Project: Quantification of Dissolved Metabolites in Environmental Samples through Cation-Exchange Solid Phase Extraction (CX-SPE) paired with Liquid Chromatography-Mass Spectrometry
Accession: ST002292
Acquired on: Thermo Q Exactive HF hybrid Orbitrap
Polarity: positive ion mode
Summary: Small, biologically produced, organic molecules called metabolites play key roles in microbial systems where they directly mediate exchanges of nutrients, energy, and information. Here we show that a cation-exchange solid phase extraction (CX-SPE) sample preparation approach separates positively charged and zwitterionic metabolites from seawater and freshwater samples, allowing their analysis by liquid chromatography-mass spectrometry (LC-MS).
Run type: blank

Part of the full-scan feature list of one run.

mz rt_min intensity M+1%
73.065 0.04 1.6e6 -
75.045 0.04 7.8e5 -
87.045 0.04 4.8e5 -
83.086 0.04 4.4e5 -
81.071 0.04 2.5e5 -
85.065 0.04 2.4e5 -
69.071 0.04 1.9e5 -
88.076 0.07 5.5e7 -
90.092 0.07 3.9e7 -
113.108 0.07 2.5e7 -
72.081 0.07 1.8e7 -
101.071 0.07 1.5e7 -
112.076 0.07 1.4e7 -
115.123 0.07 1.4e7 -
60.045 0.07 1.3e7 5
85.077 0.07 1.1e7 -
114.092 0.07 8.7e6 -
130.086 0.07 7.3e6 -
70.066 0.07 7.2e6 -
116.107 0.07 7.2e6 -
100.113 0.07 6.5e6 -
74.061 0.07 5.7e6 -
98.097 0.07 5.4e6 -
86.061 0.07 4.8e6 -
83.061 0.07 4.8e6 -
113.071 0.07 3.4e6 8
127.087 0.07 3.3e6 -
87.056 0.07 2.8e6 -
109.076 0.07 2.5e6 -
154.098 0.07 2.3e6 -
122.072 0.07 2.1e6 -
110.072 0.07 2.1e6 -
144.138 0.07 1.9e6 -
61.040 0.07 1.9e6 -
125.071 0.07 1.8e6 -
102.092 0.07 1.7e6 -
100.087 0.07 1.5e6 -
118.087 0.07 1.4e6 -
100.076 0.07 1.4e6 -
75.056 0.07 1.3e6 -
